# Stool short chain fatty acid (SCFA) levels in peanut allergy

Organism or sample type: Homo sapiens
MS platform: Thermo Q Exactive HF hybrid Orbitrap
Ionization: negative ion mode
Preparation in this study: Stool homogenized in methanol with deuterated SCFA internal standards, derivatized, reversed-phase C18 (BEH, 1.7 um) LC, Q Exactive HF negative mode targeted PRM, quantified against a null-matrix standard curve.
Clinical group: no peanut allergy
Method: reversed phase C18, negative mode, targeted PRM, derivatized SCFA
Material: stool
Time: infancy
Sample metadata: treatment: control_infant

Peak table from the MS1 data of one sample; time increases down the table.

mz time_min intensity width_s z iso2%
160.892 7.39 6.8e3 12 - -
207.984 7.39 6.6e3 8 - -
425.132 7.39 1.3e4 3 - -
239.015 7.39 5.9e3 23 - -
222.886 7.40 5.3e3 2 - -
168.920 7.40 5.2e3 14 - -
233.068 7.40 8.4e3 3 - -
410.138 7.41 8.3e3 4 - -
288.915 7.41 5.4e3 3 - -
180.912 7.41 5.3e3 2 - -
226.901 7.41 5.2e3 8 - -
174.933 7.41 5.2e3 3 - -
223.902 7.42 7.8e3 2 - -
156.895 7.42 5.4e3 4 - -
323.939 7.42 5.1e3 10 - -
235.861 7.43 1.6e4 8 - -
277.915 7.43 1.6e4 65 - -
365.890 7.43 8.2e3 2 - -
339.912 7.43 7.7e3 2 - -
305.918 7.43 1.6e4 66 - -
240.903 7.44 5.3e3 7 - -
418.847 7.44 5.2e3 6 - -
167.071 7.44 5.1e3 6 - -
410.813 7.44 5.2e3 4 - -
170.833 7.45 7.5e3 44 - -
492.806 7.45 5.7e3 10 - -
316.907 7.45 5.2e3 16 - -
199.097 7.45 6.8e3 30 - -
420.860 7.45 6.4e3 14 - -
401.883 7.45 5.4e3 5 - -
224.068 7.46 8.9e3 3 - -
339.912 7.46 7.5e3 3 - -
325.907 7.46 6.5e3 26 - -
178.025 7.46 2.0e4 3 - -
368.890 7.46 2.0e4 137 - -
199.899 7.46 1.1e4 6 - -
489.872 7.46 5.6e3 23 - -
315.864 7.46 5.1e3 5 - -
325.098 7.47 1.4e4 3 - -
342.825 7.47 5.6e3 15 - -
174.914 7.47 2.3e4 8 - -
290.972 7.47 5.3e3 4 - -
154.927 7.47 5.3e3 5 - -
223.902 7.47 9.3e3 35 - -
180.812 7.47 7.8e3 9 - -
197.923 7.47 5.2e3 8 - -
237.925 7.48 8.8e3 40 - -
256.937 7.48 7.1e3 64 - -
327.907 7.48 5.7e3 11 - -
183.913 7.48 7.6e3 27 - -
326.855 7.48 7.2e3 50 - -
178.994 7.48 5.5e3 17 - -
350.859 7.49 1.0e4 18 - -
389.180 7.49 8.7e3 17 - -
283.947 7.49 6.8e3 49 - -
388.892 7.49 1.0e4 46 - -
200.919 7.49 5.2e3 6 - -
227.967 7.49 5.2e3 12 - -
390.089 7.50 6.3e3 1 - -
226.900 7.50 6.0e3 4 - -
301.031 7.50 5.1e3 4 - -
339.912 7.51 7.2e3 3 - -
235.864 7.52 1.1e4 3 - -
226.871 7.52 5.7e3 49 - -
180.912 7.52 5.3e3 7 - -
174.916 7.52 1.4e4 3 - -
179.034 7.52 7.4e3 35 - -
410.813 7.52 5.3e3 3 - -
190.975 7.53 5.9e3 5 - -
252.904 7.53 5.5e3 8 - -
356.941 7.53 5.5e3 40 - -
286.084 7.53 1.6e4 3 - -
159.893 7.53 5.6e3 4 - -
235.962 7.53 5.4e3 1 - -
215.010 7.54 2.3e4 3 - -
174.997 7.54 2.2e4 6 - -
210.929 7.54 5.2e3 2 - -
411.855 7.54 5.2e3 11 - -
235.991 7.54 1.7e4 6 - -
160.975 7.54 1.7e4 72 - -
159.979 7.54 1.4e4 66 - -
181.016 7.54 1.1e4 6 - -
322.196 7.54 7.5e3 18 - -
207.984 7.54 7.1e3 6 - -
243.011 7.54 6.0e3 5 - -
165.931 7.54 5.8e3 7 - -
377.858 7.54 5.2e3 1 - -
339.910 7.55 7.3e3 3 - -
390.875 7.55 6.7e3 11 - -
203.148 7.55 6.7e3 2 - -
199.899 7.56 1.3e4 30 - -
226.901 7.56 5.3e3 1 - -
174.914 7.57 2.2e4 3 - -
196.025 7.57 7.6e3 9 - -
287.913 7.57 7.3e3 42 - -
169.086 7.57 5.5e3 4 - -
188.887 7.57 5.1e3 5 - -
235.861 7.57 1.6e4 4 - -
168.906 7.58 7.5e3 11 - -
266.910 7.58 5.6e3 40 - -
